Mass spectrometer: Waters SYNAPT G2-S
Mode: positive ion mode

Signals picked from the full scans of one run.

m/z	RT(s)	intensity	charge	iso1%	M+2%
168.149	352	3.5e3	-	-	-
97.076	352	3.1e3	-	-	-
144.982	352	2.6e3	-	-	-
118.123	352	2.4e3	-	-	-
719.947	352	1.8e3	-	-	-
383.110	355	4.0e3	-	-	-
363.311	355	1.9e3	-	-	-
471.332	355	1.7e3	-	-	-
651.467	358	1.9e3	-	-	-
573.487	361	3.9e3	-	-	-
365.161	361	2.1e3	-	-	-
714.476	361	1.9e3	-	-	-
277.105	364	2.5e3	-	-	-
313.273	367	1.4e4	-	-	-
764.522	367	1.4e4	-	-	-
623.503	367	8.1e3	-	-	-
366.373	367	6.5e3	-	-	-
355.283	367	3.0e3	-	-	-
280.263	367	2.8e3	-	-	-
254.248	367	2.5e3	-	-	-
371.055	367	2.4e3	-	-	-
491.373	367	2.3e3	-	-	-
139.087	367	2.2e3	-	-	-
678.475	367	2.0e3	-	-	-
135.117	370	6.2e3	-	-	-
175.148	370	6.1e3	-	-	-
149.132	370	5.9e3	-	-	-
503.323	370	5.0e3	-	-	-
109.101	370	3.7e3	-	-	-
638.571	370	3.6e3	-	-	-
95.086	370	3.6e3	-	-	-
441.325	370	3.4e3	-	-	-
367.334	370	3.3e3	-	-	-
121.101	370	3.3e3	-	-	-
133.101	370	3.1e3	-	-	-
455.339	370	2.9e3	-	-	-
427.388	370	2.9e3	-	-	-
123.117	370	2.8e3	-	-	-
159.117	370	2.8e3	-	-	-
574.485	370	2.7e3	-	-	-
312.168	370	2.7e3	-	-	-
409.381	370	2.5e3	-	-	-
782.510	373	1.0e4	1	52	24
766.533	373	8.9e3	-	-	-
810.529	373	3.3e3	-	-	-
569.381	373	2.8e3	-	-	-
255.232	373	2.2e3	-	-	-
104.107	376	4.0e3	-	-	-
1052.767	381	2.1e3	-	-	-
771.570	384	6.0e3	-	-	-
494.565	384	4.9e3	-	-	-
415.274	387	3.1e3	-	-	-
639.900	387	2.1e3	-	-	-
161.096	390	2.8e3	-	-	-
788.608	390	2.2e3	-	-	-
556.443	390	2.0e3	-	-	-
640.536	390	1.9e3	-	-	-
836.087	390	1.9e3	-	-	-
640.587	393	1.1e4	1	46	-
623.387	393	3.2e3	-	-	-
587.868	393	2.3e3	-	-	-
302.248	393	2.3e3	-	-	-
225.180	393	1.9e3	-	-	-
683.501	396	9.3e3	-	-	-
573.359	396	1.8e3	-	-	-
770.561	399	1.3e4	-	-	-
226.216	399	1.8e3	-	-	-
838.498	402	1.2e4	1	68	-
549.487	402	1.2e4	-	-	-
293.176	402	2.8e3	-	-	-
817.644	402	2.8e3	-	-	-
888.513	409	1.4e4	-	-	-
739.528	409	9.8e3	-	-	-
866.522	409	6.5e3	-	-	-
890.518	409	4.2e3	-	-	-
728.581	416	1.0e4	-	-	-
649.519	419	1.4e4	-	-	-
758.619	422	7.5e3	-	-	-
226.120	425	1.0e4	-	-	-
880.487	425	9.9e3	1	65	-
777.544	425	9.3e3	2	90	-
478.328	425	8.7e3	1	29	-
838.510	425	8.5e3	-	-	-
60.081	425	6.1e3	-	-	-
361.273	428	9.4e3	-	-	-
343.263	428	7.1e3	-	-	-
203.180	428	5.3e3	-	-	-
271.242	431	2.9e3	-	-	-
665.463	431	2.7e3	-	-	-
628.953	431	2.2e3	-	-	-
741.460	434	3.3e3	-	-	-
719.447	434	2.9e3	-	-	-
355.284	434	2.5e3	-	-	-
95.086	434	2.4e3	-	-	-
367.334	434	2.2e3	-	-	-
874.555	438	1.2e4	-	-	-
872.555	438	7.9e3	1	53	-
856.582	438	5.9e3	1	69	-
455.338	438	2.6e3	-	-	-
133.101	438	2.2e3	-	-	-
850.500	441	1.5e4	-	-	-
856.507	441	6.9e3	-	-	-
337.273	441	6.7e3	-	-	-
263.237	441	3.2e3	-	-	-
604.354	441	2.4e3	-	-	-
420.317	441	2.4e3	-	-	-
425.325	441	2.2e3	-	-	-
371.055	441	2.2e3	-	-	-
254.248	441	2.2e3	-	-	-
226.216	441	1.9e3	-	-	-
529.371	444	3.1e3	-	-	-
582.273	444	3.1e3	-	-	-
109.101	444	2.6e3	-	-	-
175.148	444	2.4e3	-	-	-
121.101	444	2.3e3	-	-	-
226.180	444	2.2e3	-	-	-
569.380	444	2.2e3	-	-	-
441.323	444	2.2e3	-	-	-
135.117	444	2.0e3	-	-	-
789.524	448	1.1e4	-	-	-
804.492	448	1.0e4	-	-	-
293.174	448	2.1e3	-	-	-
1140.820	451	2.1e3	-	-	-
787.468	454	8.3e3	-	-	-
771.495	454	6.1e3	-	-	-
892.542	457	4.3e3	-	-	-
194.119	463	2.6e3	-	-	-
505.890	463	2.4e3	-	-	-
485.302	467	4.3e3	-	-	-
654.603	467	3.1e3	-	-	-
149.108	467	2.7e3	-	-	-
426.218	467	2.4e3	-	-	-
621.441	467	2.4e3	-	-	-
521.332	467	2.4e3	-	-	-
321.131	467	2.2e3	-	-	-
813.573	470	4.2e3	-	-	-
164.128	470	3.4e3	-	-	-
262.113	470	3.1e3	-	-	-
251.047	470	2.7e3	-	-	-
606.942	470	2.4e3	-	-	-
276.169	470	2.4e3	-	-	-
590.424	470	2.2e3	-	-	-
560.328	470	2.2e3	-	-	-
691.961	470	2.0e3	2	104	-
363.310	470	2.0e3	-	-	-
427.283	470	2.0e3	-	-	-
250.178	473	3.5e3	-	-	-
415.272	473	3.2e3	-	-	-
308.207	473	2.9e3	-	-	-
535.902	473	2.9e3	-	-	-
669.947	473	2.7e3	-	-	-
566.427	473	2.6e3	-	-	-
920.688	473	2.4e3	-	-	-
202.181	473	2.3e3	-	-	-
697.934	473	2.3e3	-	-	-
343.297	473	2.2e3	-	-	-
647.934	473	2.2e3	-	-	-
367.333	473	2.1e3	-	-	-
513.325	473	1.9e3	-	-	-
165.138	476	3.0e3	-	-	-
936.569	476	2.5e3	-	-	-
582.273	476	2.3e3	-	-	-
569.381	476	2.2e3	-	-	-
226.180	476	2.2e3	-	-	-
692.618	480	9.4e3	-	-	-
409.280	480	4.0e3	-	-	-
403.361	480	2.9e3	-	-	-
580.428	480	2.7e3	-	-	-
638.972	480	2.7e3	-	-	-
317.115	480	2.7e3	-	-	-
252.144	480	2.5e3	-	-	-
470.332	480	2.4e3	-	-	-
512.415	480	2.2e3	-	-	-
700.558	480	2.1e3	-	-	-
472.288	480	2.1e3	-	-	-
455.313	483	9.4e3	1	34	-
563.413	483	2.9e3	-	-	-
297.241	483	2.7e3	-	-	-
501.338	483	2.7e3	-	-	-
585.434	483	2.7e3	-	-	-
474.863	483	2.6e3	-	-	-
121.102	483	2.4e3	-	-	-
543.339	483	2.3e3	-	-	-
277.105	483	2.3e3	-	-	-
794.567	486	1.3e4	1	42	-
788.522	486	6.0e3	-	-	-
595.372	486	2.7e3	-	-	-
804.491	486	2.7e3	-	-	-
465.339	486	2.5e3	-	-	-
355.284	486	2.4e3	-	-	-
273.167	486	2.4e3	-	-	-
519.388	486	2.3e3	-	-	-
139.087	486	2.1e3	-	-	-
437.313	486	2.0e3	-	-	-
742.538	489	1.3e4	-	-	-
601.519	489	1.2e4	-	-	-
229.141	489	1.1e4	-	-	-
693.622	489	5.0e3	-	-	-
705.012	489	2.9e3	-	-	-
734.522	489	2.6e3	-	-	-
224.128	489	2.6e3	-	-	-
144.982	489	2.5e3	-	-	-
667.414	489	2.5e3	-	-	-
230.165	489	2.5e3	-	-	-
535.335	489	2.5e3	-	-	-
661.912	489	2.4e3	-	-	-
497.377	489	2.2e3	-	-	-
556.442	489	2.2e3	-	-	-
341.265	489	2.1e3	-	-	-
338.230	489	2.0e3	-	-	-
472.321	492	2.8e3	-	-	-
121.040	492	2.8e3	-	-	-
475.326	492	2.4e3	-	-	-
673.485	492	2.3e3	-	-	-
651.469	492	2.0e3	-	-	-
503.310	492	1.9e3	-	-	-
744.586	496	6.3e3	-	-	-
836.546	496	4.8e3	-	-	-
747.494	496	4.5e3	-	-	-
495.440	496	3.6e3	-	-	-
696.438	496	2.0e3	-	-	-
172.095	496	1.9e3	-	-	-
217.018	499	1.3e4	-	-	-
798.601	499	4.7e3	-	-	-
464.836	499	3.4e3	-	-	-
780.634	499	3.3e3	-	-	-
194.118	499	2.9e3	-	-	-
836.086	499	2.5e3	-	-	-
749.038	499	2.1e3	-	-	-
85.101	499	1.9e3	-	-	-
1184.846	499	1.9e3	-	-	-
768.550	502	6.4e3	-	-	-
750.539	502	3.4e3	-	-	-
114.111	502	2.2e3	-	-	-
135.117	502	1.9e3	-	-	-
694.626	502	1.9e3	-	-	-
477.308	502	1.8e3	-	-	-
697.478	505	9.2e3	-	-	-
200.074	505	2.4e3	-	-	-
817.644	505	2.3e3	-	-	-
727.450	505	2.3e3	-	-	-
832.634	505	2.2e3	-	-	-
360.324	505	2.0e3	-	-	-
309.205	508	3.7e3	-	-	-
355.077	508	3.5e3	-	-	-
97.076	508	2.8e3	-	-	-
652.412	508	2.5e3	-	-	-
541.404	508	2.3e3	-	-	-
616.959	508	2.3e3	-	-	-
678.476	508	2.3e3	-	-	-
1052.767	508	2.2e3	-	-	-
310.235	508	2.2e3	-	-	-
640.537	508	2.0e3	-	-	-
577.420	511	8.9e3	1	39	-
521.456	511	8.9e3	1	36	-
561.449	511	7.7e3	-	-	-
610.184	511	2.9e3	-	-	-
114.092	511	2.6e3	-	-	-
680.618	511	2.4e3	-	-	-
95.086	511	2.3e3	-	-	-
74.097	511	2.1e3	-	-	-
285.242	515	2.4e3	-	-	-
638.608	515	2.2e3	-	-	-
760.636	518	9.9e3	-	-	-
341.306	518	9.6e3	-	-	-
742.538	518	8.0e3	-	-	-
601.516	518	6.8e3	-	-	-
577.518	521	1.2e4	-	-	-
496.340	521	1.0e4	-	-	-
840.526	521	9.7e3	-	-	-
761.350	521	9.2e3	-	-	-
761.311	521	8.9e3	1	76	-
882.502	521	7.5e3	-	-	-
883.512	521	7.1e3	-	-	-
478.327	521	6.7e3	-	-	-
844.537	521	6.6e3	-	-	-
226.120	521	6.2e3	-	-	-
104.107	521	2.9e3	-	-	-
783.635	525	7.7e3	-	-	-
627.534	531	9.5e3	-	-	-
547.472	531	7.8e3	1	38	-
810.657	537	1.1e4	-	-	-
892.544	537	5.2e3	-	-	-
832.632	537	4.4e3	-	-	-
814.576	537	2.8e3	-	-	-
887.561	540	7.5e3	-	-	-
909.536	540	2.7e3	-	-	-
159.117	540	2.3e3	-	-	-
858.597	543	9.7e3	-	-	-
603.438	543	6.9e3	1	43	-
587.464	543	5.6e3	-	-	-
809.651	543	5.4e3	-	-	-
617.384	543	2.7e3	-	-	-
230.165	543	2.6e3	-	-	-
121.102	543	2.0e3	-	-	-
560.327	543	2.0e3	-	-	-
529.371	546	3.0e3	-	-	-
584.929	546	3.0e3	-	-	-
638.607	546	2.7e3	-	-	-
444.334	546	2.5e3	-	-	-
252.145	546	2.4e3	-	-	-
748.585	550	5.1e3	-	-	-
548.613	550	2.6e3	-	-	-
536.613	550	2.6e3	-	-	-
669.947	550	2.5e3	-	-	-
876.572	557	1.3e4	1	51	-
503.328	557	2.8e3	-	-	-
301.218	560	4.2e3	-	-	-
1052.766	560	2.3e3	-	-	-
669.622	563	9.6e3	1	24	-
814.621	563	3.4e3	-	-	-
367.334	566	2.4e3	-	-	-
495.266	569	1.1e4	1	35	-
736.541	569	8.2e3	-	-	-
707.491	569	8.0e3	-	-	-
680.482	569	7.6e3	-	-	-
722.503	569	2.4e3	-	-	-
203.179	572	9.8e3	-	-	-
339.289	572	7.4e3	-	-	-
535.470	572	5.0e3	-	-	-
509.457	572	4.5e3	-	-	-
783.571	572	4.1e3	-	-	-
587.464	572	3.8e3	-	-	-
133.101	572	3.3e3	-	-	-
561.449	572	3.3e3	-	-	-
95.086	572	2.9e3	-	-	-
369.352	572	2.8e3	-	-	-
441.323	572	2.8e3	-	-	-
355.283	572	2.5e3	-	-	-
628.954	572	2.4e3	-	-	-
609.281	572	2.3e3	-	-	-
537.536	575	1.4e4	1	41	-
159.117	575	2.9e3	-	-	-
799.556	575	2.7e3	-	-	-
266.173	575	2.4e3	-	-	-
613.479	575	2.2e3	-	-	-
559.517	578	7.3e3	1	36	-
365.277	578	5.0e3	-	-	-
603.438	578	3.8e3	-	-	-
575.491	578	3.4e3	-	-	-
194.118	583	2.9e3	-	-	-
533.386	583	2.3e3	-	-	-
601.374	586	3.6e3	-	-	-
252.145	586	2.6e3	-	-	-
575.467	589	3.4e3	-	-	-
591.437	589	3.3e3	-	-	-
631.894	589	3.3e3	-	-	-
533.454	589	2.9e3	-	-	-
224.128	589	2.6e3	-	-	-
655.469	592	8.0e3	1	47	-
154.134	592	4.5e3	-	-	-
543.340	592	2.4e3	-	-	-
639.494	595	5.1e3	-	-	-
804.491	595	4.5e3	-	-	-
902.585	598	1.0e4	-	-	-
796.583	598	8.5e3	-	-	-
609.281	598	2.0e3	-	-	-
892.545	601	3.0e3	-	-	-
104.107	601	2.2e3	-	-	-
936.563	601	2.0e3	-	-	-
746.605	604	1.0e4	1	46	-
784.565	607	3.4e3	-	-	-
447.346	607	1.8e3	-	-	-
629.455	612	6.1e3	-	-	-
613.480	612	3.6e3	-	-	-
601.477	612	2.4e3	-	-	-
303.232	612	2.2e3	-	-	-
614.483	615	2.4e3	-	-	-
682.633	615	2.4e3	-	-	-
338.230	615	2.2e3	-	-	-
132.102	615	2.1e3	-	-	-
149.132	615	1.8e3	-	-	-
477.306	618	2.1e3	-	-	-
280.263	621	1.8e3	-	-	-
663.494	624	1.5e4	1	46	-
641.513	624	4.8e3	1	65	-
149.108	624	3.1e3	-	-	-
661.495	624	2.6e3	-	-	-
491.373	624	2.2e3	-	-	-
558.415	624	2.2e3	-	-	-
773.616	624	2.0e3	-	-	-
133.101	624	1.9e3	-	-	-
409.280	627	4.1e3	-	-	-
168.149	627	3.7e3	-	-	-
683.926	627	2.7e3	-	-	-
673.487	627	2.4e3	-	-	-
427.283	627	2.4e3	-	-	-
714.474	627	1.9e3	-	-	-
617.452	630	2.9e3	-	-	-
729.505	630	2.9e3	-	-	-
426.218	630	2.8e3	-	-	-
519.387	630	2.7e3	-	-	-
200.074	630	2.3e3	-	-	-
302.248	630	2.0e3	-	-	-
503.309	630	2.0e3	-	-	-
273.167	633	2.5e3	-	-	-
114.111	633	2.4e3	-	-	-
437.313	633	2.0e3	-	-	-
727.952	633	2.0e3	-	-	-
700.559	633	1.9e3	-	-	-
